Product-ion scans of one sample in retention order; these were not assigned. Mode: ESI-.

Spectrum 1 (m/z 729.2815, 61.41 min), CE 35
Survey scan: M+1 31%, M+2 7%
257.1372 10
275.1130 9
291.0040 5
308.2679 12
309.1435 85
361.2983 4
363.2742 6
379.1176 7
380.1315 4
381.1699 24
408.2491 4
451.2269 11
452.0988 8
453.2853 9
470.4849 23
471.1838 100
567.1699 13
639.2306 4
685.3257 6
710.3647 10
711.3063 4

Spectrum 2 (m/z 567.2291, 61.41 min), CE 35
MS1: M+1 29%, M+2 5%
181.0321 15
213.1445 10
257.0642 57
275.0777 100
291.1623 52
309.1291 75
371.2651 4
419.2750 5
421.3965 5
437.2957 8
505.1893 10
523.3179 25
548.7346 7
549.4428 20

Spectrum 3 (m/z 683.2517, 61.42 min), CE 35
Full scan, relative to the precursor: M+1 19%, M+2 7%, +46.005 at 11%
337.1586 4
355.1080 4
373.2638 5
389.2122 7
407.1666 100
425.1530 25
664.6118 6
665.2745 37

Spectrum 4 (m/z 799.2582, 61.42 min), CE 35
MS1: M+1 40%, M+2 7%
239.1469 6
257.1091 5
290.2198 5
291.1164 6
327.0751 6
345.1892 5
359.1917 6
379.3261 9
412.6587 6
413.9194 7
439.3424 7
447.2795 7
457.1719 11
458.2350 6
465.2509 7
475.3568 5
477.2269 5
489.2469 7
491.2426 19
492.3112 8
493.2802 6
509.2758 36
510.2784 17
524.0820 6
541.2052 11
542.1945 17
543.2615 11
582.1450 5
670.2993 11
671.3978 18
738.8638 6
739.4945 10
756.3448 18
757.3474 10
782.2983 56
783.3660 100

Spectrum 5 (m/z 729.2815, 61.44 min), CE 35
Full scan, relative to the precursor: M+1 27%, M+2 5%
257.1820 8
275.1593 10
291.1349 4
308.2279 13
309.1965 91
363.2476 6
379.2617 5
380.1454 4
381.2539 21
407.0845 5
408.3515 5
451.1331 8
452.1786 12
453.2291 9
470.3757 24
471.2115 100
567.2379 7
639.4423 5
710.3598 13
711.3254 6

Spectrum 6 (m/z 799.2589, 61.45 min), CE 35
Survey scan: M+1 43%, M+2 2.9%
257.1309 17
291.2450 7
323.0795 8
327.2223 11
345.1365 12
379.2222 14
387.1912 9
413.2340 9
439.3846 10
447.0198 12
457.3072 26
465.1533 11
475.2822 17
489.2947 8
490.4791 11
491.2488 26
507.3962 12
508.3237 31
509.2953 81
523.2411 15
540.0004 18
541.1647 50
599.3854 10
617.0915 7
651.2242 10
668.1994 14
669.1604 36
703.4461 12
721.4625 13
737.3715 19
747.1988 7
754.5154 19
755.3536 42
763.3018 8
780.2620 24
781.3828 100

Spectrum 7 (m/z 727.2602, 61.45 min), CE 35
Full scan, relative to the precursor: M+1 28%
233.1482 7
243.2941 4
275.1960 14
309.1330 4
311.1988 5
329.1708 5
354.9612 7
362.3547 5
363.2381 22
373.1896 8
389.1202 10
406.2633 10
407.2998 50
433.1974 12
450.2581 17
451.2838 100
475.0305 7
508.9438 5
579.4811 6
631.3251 7
675.4290 5
683.3374 6
693.3058 13
708.5154 10
709.3956 45

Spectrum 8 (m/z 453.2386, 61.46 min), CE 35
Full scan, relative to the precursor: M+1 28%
147.0704 12
225.1450 7
241.1320 5
243.0726 20
283.2274 11
301.2418 100
359.3497 5
377.2825 10
403.2904 5
407.4092 5
435.2092 87

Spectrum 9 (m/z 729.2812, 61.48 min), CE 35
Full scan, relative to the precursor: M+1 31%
257.0881 5
275.2004 9
291.1417 6
308.3040 13
309.1323 71
379.2876 6
381.1786 24
451.2605 5
452.2817 5
453.2586 7
470.1642 16
471.1470 100
567.2606 14
639.4665 4
710.1495 4
711.2109 5

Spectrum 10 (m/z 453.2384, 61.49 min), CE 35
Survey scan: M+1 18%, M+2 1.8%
147.0024 12
224.9892 7
243.2203 16
283.1788 15
300.1643 5
301.1684 100
359.3818 4
377.4300 8
403.3438 5
435.2809 77

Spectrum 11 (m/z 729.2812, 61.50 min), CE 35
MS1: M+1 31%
257.1606 10
258.0175 4
275.0452 11
276.1366 4
291.0722 5
292.0902 5
309.0975 100
310.2238 38
327.2591 6
329.0201 5
361.1912 5
362.1021 5
363.1448 5
379.2414 7
380.2639 8
381.2733 19
382.1356 12
453.2978 9
454.3502 4
471.1714 99
472.1609 96
567.3420 8
568.3659 18
640.3813 8

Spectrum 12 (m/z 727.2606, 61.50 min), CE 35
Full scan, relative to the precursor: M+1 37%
233.0530 10
243.1864 8
275.2706 15
309.0126 4
329.1240 4
345.0922 5
362.3564 7
363.2416 16
373.1819 6
389.2527 8
406.3267 7
407.2819 52
433.0930 9
450.1479 16
451.1792 100
475.0598 12
509.3007 4
597.1635 5
631.4643 8
675.2615 7
683.3116 11
693.2598 10
708.3226 10
709.2601 55

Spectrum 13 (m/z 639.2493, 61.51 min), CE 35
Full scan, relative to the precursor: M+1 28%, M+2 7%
347.2867 7
380.3192 7
381.1547 100

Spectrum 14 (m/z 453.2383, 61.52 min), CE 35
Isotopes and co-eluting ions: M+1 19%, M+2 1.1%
147.0324 8
224.9653 7
243.1379 18
261.2775 5
283.1558 13
300.2391 10
301.1127 100
359.4154 4
377.3868 8
403.2917 6
435.1988 86

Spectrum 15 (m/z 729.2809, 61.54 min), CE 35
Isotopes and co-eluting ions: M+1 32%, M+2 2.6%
257.1510 6
258.1473 6
275.1979 6
276.2315 7
291.2170 9
309.1151 100
310.2307 40
379.2474 5
380.1877 4
381.1957 21
382.1514 21
409.2233 4
453.3195 7
454.2907 13
471.1600 85
472.2859 99
567.6319 8
568.4764 14
640.4042 6
712.1619 4

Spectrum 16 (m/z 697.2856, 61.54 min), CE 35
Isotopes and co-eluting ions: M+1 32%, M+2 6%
511.3657 100
615.3078 7
679.3211 4

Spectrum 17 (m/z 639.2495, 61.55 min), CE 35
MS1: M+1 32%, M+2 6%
347.3111 9
348.2184 5
363.2631 5
381.1589 100
382.1855 45

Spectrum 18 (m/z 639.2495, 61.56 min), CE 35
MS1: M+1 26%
347.2692 11
363.1895 4
380.4338 16
381.1784 100

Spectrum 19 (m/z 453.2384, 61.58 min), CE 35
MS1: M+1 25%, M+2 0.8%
147.0277 9
225.1921 6
243.0728 14
283.2000 11
301.1602 100
302.2178 11
359.2906 4
377.2743 7
403.2119 4
435.2684 71
436.2771 15

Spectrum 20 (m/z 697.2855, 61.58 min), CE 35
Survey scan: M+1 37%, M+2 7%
309.0873 5
401.4250 7
417.3387 5
439.0164 15
474.9721 4
511.4485 100
635.5680 4
653.3572 6
663.2642 6
665.1277 8
675.2440 10
678.9510 21
679.6049 11

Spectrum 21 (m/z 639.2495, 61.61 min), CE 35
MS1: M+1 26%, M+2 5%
347.1620 13
363.1168 4
381.1462 100
382.1496 38
622.1820 4

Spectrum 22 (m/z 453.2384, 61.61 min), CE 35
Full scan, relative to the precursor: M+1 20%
147.0809 9
225.0836 6
243.1556 13
283.1797 10
301.1522 100
302.2224 14
377.2509 6
403.2313 5
435.2809 69
436.2563 17

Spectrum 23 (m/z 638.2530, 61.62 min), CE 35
346.1506 9
362.2313 7
379.7103 17
380.3110 100
594.4533 4

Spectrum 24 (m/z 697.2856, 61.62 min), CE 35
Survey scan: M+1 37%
327.2661 7
439.1953 7
511.4661 100
651.2047 6
653.2314 6
662.5945 4
679.3684 7

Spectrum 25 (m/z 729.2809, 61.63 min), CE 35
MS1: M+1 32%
256.9739 5
275.0603 12
277.1609 5
308.7291 13
310.2299 26
311.1495 48
381.1831 9
382.1848 11
383.2661 15
454.2227 5
455.1379 5
471.2557 28
472.2814 46
473.2969 100
569.1941 14
641.0427 4
687.4932 5
713.3340 8

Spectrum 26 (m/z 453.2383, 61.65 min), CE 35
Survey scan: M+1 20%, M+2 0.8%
147.0583 9
225.1746 6
243.1081 15
283.1303 10
301.1499 100
302.1097 17
377.2537 7
435.2308 66
436.2459 24

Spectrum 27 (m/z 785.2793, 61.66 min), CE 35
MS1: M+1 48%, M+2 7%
257.0293 11
275.2372 5
327.1319 6
387.1378 4
395.3022 4
421.2753 16
447.2260 11
457.2874 10
465.0716 7
473.2502 7
475.2326 7
490.2047 11
491.2686 35
508.3813 11
509.2985 40
567.2592 8
621.2717 4
655.2906 17
723.3564 6
733.4413 11
749.4600 8
750.9078 5
751.5592 5
766.4439 28
767.3975 100

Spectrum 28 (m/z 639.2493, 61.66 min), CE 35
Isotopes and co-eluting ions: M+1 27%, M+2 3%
317.1577 5
347.2406 6
348.3432 6
349.0485 5
365.1912 4
381.2008 44
382.1884 48
383.2053 100
461.3375 7
527.4132 6
597.4823 7
623.2111 19

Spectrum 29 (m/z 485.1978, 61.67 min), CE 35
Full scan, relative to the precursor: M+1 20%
222.9489 5
280.2763 4
325.3087 5
327.0123 5
333.3138 4
381.3354 20
389.1281 16
405.0659 8
423.3966 6
425.2403 7
429.3984 5
440.3562 10
441.3171 100
449.3988 6
467.2675 17
470.3338 8

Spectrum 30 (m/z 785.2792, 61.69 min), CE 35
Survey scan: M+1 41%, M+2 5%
257.0347 13
379.1647 5
381.3293 5
387.2902 6
389.3694 4
413.1766 5
420.4523 4
421.3210 20
446.3881 5
447.2170 16
457.2380 8
465.2912 6
473.2527 6
475.2968 8
490.1576 10
491.2422 38
508.2550 16
509.2717 55
533.0635 4
567.2878 4
621.3467 5
655.3920 17
723.2653 7
732.3622 5
733.4509 8
749.1160 8
751.2997 8
766.6064 36
767.4330 100

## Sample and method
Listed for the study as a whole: Petroselinum crispum, blank sample
Instrument: LTQ-FT (Thermo Fisher Scientific)
Sample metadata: cultivar: Paramount; treatment: cultivation shelf grown, 15N labeled; organism: Petroselinum crispum
Data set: LC-MS analysis of parsley
Repository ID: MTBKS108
